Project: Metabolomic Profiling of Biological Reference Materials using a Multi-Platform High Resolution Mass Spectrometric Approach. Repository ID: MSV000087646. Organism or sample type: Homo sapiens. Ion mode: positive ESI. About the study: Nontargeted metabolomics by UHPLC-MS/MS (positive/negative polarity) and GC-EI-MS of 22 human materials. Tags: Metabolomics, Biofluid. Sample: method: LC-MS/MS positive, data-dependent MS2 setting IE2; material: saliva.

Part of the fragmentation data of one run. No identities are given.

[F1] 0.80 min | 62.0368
{"productMz": [59.521, 62.037], "rel": [9, 100]}

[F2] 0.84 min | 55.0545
{"productMz": [51.023, 53.003, 53.039, 55.055], "rel": [2, 15, 37, 100]}

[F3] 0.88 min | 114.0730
{"productMz": [72.081, 72.937, 73.047, 86.071, 90.948, 91.057, 108.958], "rel": [3, 100, 3, 6, 65, 14, 18]}

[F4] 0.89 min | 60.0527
{"productMz": [54.006, 60.053], "rel": [1, 100]}

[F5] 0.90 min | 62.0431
{"productMz": [51.449, 59.521, 62.043], "rel": [2, 3, 100]}

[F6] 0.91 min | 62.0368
{"productMz": [59.521, 62.037], "rel": [4, 100]}

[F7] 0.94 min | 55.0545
{"productMz": [51.023, 53.003, 53.039, 55.055], "rel": [2, 18, 34, 100]}

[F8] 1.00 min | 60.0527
{"productMz": [60.045, 60.053, 60.081], "rel": [100, 97, 65]}

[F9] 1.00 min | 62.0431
{"productMz": [56.168, 56.600, 59.521, 60.112, 62.043], "rel": [2, 2, 4, 2, 100]}

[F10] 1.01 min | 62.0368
{"productMz": [58.027, 59.521, 62.037], "rel": [3, 5, 100]}

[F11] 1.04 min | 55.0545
{"productMz": [51.023, 53.003, 53.039, 55.055], "rel": [1, 15, 38, 100]}

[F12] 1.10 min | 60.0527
{"productMz": [54.006, 60.053], "rel": [1, 100]}

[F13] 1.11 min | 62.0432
{"productMz": [51.681, 62.043], "rel": [2, 100]}

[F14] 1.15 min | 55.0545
{"productMz": [51.023, 53.003, 53.039, 55.055], "rel": [2, 16, 36, 100]}

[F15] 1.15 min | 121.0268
{"productMz": [60.987, 65.039, 78.997, 84.960, 93.070, 97.008, 103.016, 121.027], "rel": [5, 4, 13, 10, 6, 97, 4, 100]}

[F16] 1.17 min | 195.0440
{"productMz": [89.060, 138.066, 149.012, 167.024, 168.974, 174.984, 177.009, 184.968], "rel": [95, 80, 79, 73, 100, 57, 74, 76]}

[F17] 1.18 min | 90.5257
{"productMz": [55.935, 56.965, 61.011, 61.029, 62.990, 65.039, 71.929, 72.081, 72.937, 73.047, 79.021, 81.000], "rel": [3, 6, 4, 3, 4, 5, 4, 28, 100, 30, 7, 5]}

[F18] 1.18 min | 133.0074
{"productMz": [57.935, 72.937, 73.938, 78.997, 88.021, 90.948, 91.057, 91.948, 97.008, 99.003, 105.003, 105.070, 123.015, 123.022, 133.007], "rel": [5, 10, 6, 10, 8, 6, 3, 4, 100, 3, 7, 5, 3, 10, 60]}

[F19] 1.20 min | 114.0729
{"productMz": [72.937, 73.047, 86.071, 90.948, 91.057, 108.958], "rel": [100, 4, 6, 66, 15, 17]}

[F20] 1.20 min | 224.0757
{"productMz": [116.966, 139.982, 142.981, 156.997, 157.102, 159.013, 170.901, 182.029, 185.028, 197.029, 199.044, 201.060, 218.983], "rel": [27, 43, 19, 82, 4, 20, 4, 12, 8, 26, 100, 47, 5]}

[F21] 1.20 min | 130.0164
{"productMz": [78.997, 88.990, 97.008, 102.022, 107.001, 120.024, 120.032, 130.017], "rel": [14, 4, 100, 7, 7, 26, 4, 7]}

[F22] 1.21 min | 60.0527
{"productMz": [56.965, 60.053], "rel": [2, 100]}

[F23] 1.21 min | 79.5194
{"productMz": [56.965, 58.505, 60.987, 67.510, 71.029, 76.515], "rel": [100, 5, 7, 28, 4, 24]}

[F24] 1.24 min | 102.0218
{"productMz": [60.987, 60.995, 78.997, 79.006, 97.008, 102.022], "rel": [5, 4, 14, 4, 100, 16]}

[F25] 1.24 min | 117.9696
{"productMz": [58.933, 58.943, 58.998, 76.933, 77.008, 82.014, 94.943, 100.024, 117.970], "rel": [17, 3, 7, 10, 8, 14, 7, 100, 13]}

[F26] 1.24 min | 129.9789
{"productMz": [70.980, 78.997, 84.011, 88.990, 97.007, 102.022, 107.001, 120.023, 120.032, 125.011], "rel": [4, 15, 4, 9, 100, 20, 19, 24, 9, 5]}

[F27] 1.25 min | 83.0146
{"productMz": [55.054, 58.998, 59.999, 60.022, 62.024, 64.955, 69.027, 71.029, 72.028, 77.008, 78.009, 80.034, 81.033], "rel": [6, 8, 8, 7, 4, 3, 8, 100, 20, 7, 3, 58, 7]}

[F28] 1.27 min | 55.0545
{"productMz": [51.023, 53.003, 53.039, 55.055], "rel": [2, 16, 41, 100]}

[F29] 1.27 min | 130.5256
{"productMz": [70.980, 78.997, 84.011, 84.960, 88.990, 97.007, 102.022, 107.001, 120.023, 120.032, 125.011, 125.961], "rel": [3, 11, 3, 4, 8, 100, 22, 23, 23, 11, 7, 3]}

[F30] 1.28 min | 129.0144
{"productMz": [55.935, 56.965, 59.930, 69.983, 83.014, 86.993, 87.993, 100.024, 101.025, 105.003, 106.004, 111.009, 118.035, 118.967, 119.029, 119.036, 123.014, 124.015], "rel": [14, 6, 5, 13, 14, 10, 33, 10, 94, 29, 100, 8, 5, 5, 11, 43, 7, 31]}

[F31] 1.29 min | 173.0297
{"productMz": [50.992, 56.965, 84.960, 98.975, 102.970, 119.155, 122.019, 132.004, 149.012, 149.960, 150.014, 154.942, 155.002, 155.017, 173.029], "rel": [4, 13, 50, 7, 9, 5, 28, 15, 7, 8, 100, 18, 14, 8, 16]}

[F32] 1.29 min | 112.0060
{"productMz": [70.942, 70.980, 84.011, 88.952, 88.990, 102.022, 107.001], "rel": [7, 12, 7, 5, 32, 50, 100]}

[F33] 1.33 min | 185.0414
{"productMz": [56.965, 65.065, 84.960, 117.979, 126.081, 126.091, 156.974, 157.034, 166.957, 174.122, 174.985, 175.045, 185.042], "rel": [3, 2, 13, 3, 2, 6, 3, 5, 2, 2, 13, 2, 100]}

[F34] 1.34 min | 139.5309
{"productMz": [57.935, 70.942, 74.096, 84.960, 88.952, 94.065, 97.008, 98.961, 99.003, 111.968, 116.972, 121.028, 122.019, 122.060, 129.979], "rel": [14, 5, 5, 11, 3, 5, 9, 3, 7, 11, 100, 7, 12, 5, 6]}

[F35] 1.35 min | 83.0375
{"productMz": [55.055, 56.965, 58.998, 59.999, 60.021, 62.024, 69.027, 71.029, 72.028, 77.008, 78.009, 80.034, 81.033], "rel": [30, 4, 6, 10, 9, 4, 6, 100, 24, 6, 9, 41, 12]}

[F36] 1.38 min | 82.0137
{"productMz": [54.042, 56.965, 58.998, 62.024, 71.029, 77.008, 80.034, 80.057, 82.014], "rel": [8, 9, 66, 4, 100, 52, 49, 3, 4]}

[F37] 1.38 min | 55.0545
{"productMz": [51.023, 53.003, 53.039, 55.055], "rel": [1, 16, 32, 100]}

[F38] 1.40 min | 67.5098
{"productMz": [56.965, 67.510], "rel": [100, 11]}

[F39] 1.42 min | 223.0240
{"productMz": [127.922, 204.883, 223.024], "rel": [4, 5, 100]}

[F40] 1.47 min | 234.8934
{"productMz": [72.081, 98.919, 102.967, 106.951, 175.024, 193.036], "rel": [4, 100, 4, 7, 22, 5]}

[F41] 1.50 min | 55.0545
{"productMz": [51.023, 53.003, 53.039, 55.055], "rel": [2, 20, 34, 100]}

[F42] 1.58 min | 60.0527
{"productMz": [60.045, 60.053, 60.081], "rel": [41, 52, 100]}

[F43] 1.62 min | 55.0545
{"productMz": [51.023, 53.003, 53.039, 55.055], "rel": [2, 16, 37, 100]}

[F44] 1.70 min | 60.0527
{"productMz": [54.006, 60.053], "rel": [1, 100]}

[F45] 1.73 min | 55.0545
{"productMz": [51.023, 53.003, 53.039, 55.055], "rel": [3, 15, 37, 100]}

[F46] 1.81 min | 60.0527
{"productMz": [54.006, 60.053], "rel": [1, 100]}

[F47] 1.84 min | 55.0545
{"productMz": [51.023, 53.003, 53.039, 55.055], "rel": [1, 17, 34, 100]}

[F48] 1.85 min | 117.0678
{"productMz": [70.065, 71.068], "rel": [28, 100]}

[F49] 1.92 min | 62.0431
{"productMz": [62.037, 62.043], "rel": [58, 100]}

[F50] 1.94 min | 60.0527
{"productMz": [54.006, 60.053], "rel": [1, 100]}

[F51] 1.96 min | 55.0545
{"productMz": [53.002, 53.039, 55.055], "rel": [15, 38, 100]}

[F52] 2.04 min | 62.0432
{"productMz": [60.200, 62.043], "rel": [1, 100]}

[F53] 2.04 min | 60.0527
{"productMz": [54.006, 60.053], "rel": [1, 100]}

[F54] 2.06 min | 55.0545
{"productMz": [51.023, 53.002, 53.039, 55.055], "rel": [1, 15, 35, 100]}

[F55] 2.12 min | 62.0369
{"productMz": [62.037, 62.043], "rel": [64, 100]}

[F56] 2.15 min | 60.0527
{"productMz": [54.006, 58.037, 60.053], "rel": [1, 1, 100]}

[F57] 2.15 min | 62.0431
{"productMz": [52.768, 57.556, 62.043], "rel": [1, 2, 100]}

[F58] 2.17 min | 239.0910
{"productMz": [55.054, 57.034, 69.954, 72.035, 83.049, 89.059, 111.044, 123.044, 165.054, 176.127, 221.082, 239.094], "rel": [6, 5, 6, 7, 46, 7, 42, 8, 13, 6, 13, 100]}

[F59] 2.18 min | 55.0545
{"productMz": [51.023, 53.003, 53.039, 55.055], "rel": [1, 17, 38, 100]}

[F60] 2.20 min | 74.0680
{"productMz": [54.042, 55.935, 56.050, 56.058, 74.068], "rel": [5, 3, 13, 100, 32]}

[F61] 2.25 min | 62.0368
{"productMz": [62.032, 62.037, 62.043], "rel": [16, 60, 100]}

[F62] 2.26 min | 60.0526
{"productMz": [59.930, 60.045, 60.053, 60.081], "rel": [1, 43, 100, 29]}

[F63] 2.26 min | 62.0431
{"productMz": [54.017, 54.554, 62.043], "rel": [2, 2, 100]}

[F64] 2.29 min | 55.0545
{"productMz": [51.023, 53.003, 53.039, 55.055], "rel": [1, 14, 33, 100]}

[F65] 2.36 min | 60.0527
{"productMz": [54.006, 58.037, 60.053], "rel": [1, 1, 100]}

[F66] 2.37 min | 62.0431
{"productMz": [62.032, 62.037, 62.043], "rel": [15, 67, 100]}

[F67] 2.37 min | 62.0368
{"productMz": [52.543, 62.037], "rel": [2, 100]}

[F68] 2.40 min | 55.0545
{"productMz": [51.023, 53.003, 53.039, 55.055], "rel": [1, 17, 31, 100]}

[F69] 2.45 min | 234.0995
{"productMz": [63.056, 70.065, 80.953, 84.044, 84.081, 88.022, 129.102, 147.112, 183.078, 203.075, 203.911, 212.089, 212.107, 215.911, 221.096, 234.100], "rel": [27, 59, 28, 87, 100, 48, 75, 33, 49, 85, 59, 99, 56, 48, 73, 88]}

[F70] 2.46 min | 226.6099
{"productMz": [70.065, 98.060, 209.128], "rel": [100, 4, 16]}

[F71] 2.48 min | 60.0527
{"productMz": [54.006, 60.053], "rel": [1, 100]}

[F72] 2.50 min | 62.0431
{"productMz": [57.447, 62.043], "rel": [1, 100]}

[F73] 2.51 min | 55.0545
{"productMz": [53.003, 53.039, 55.055], "rel": [16, 33, 100]}

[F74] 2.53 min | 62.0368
{"productMz": [61.018, 62.032, 62.037, 62.043], "rel": [2, 19, 61, 100]}
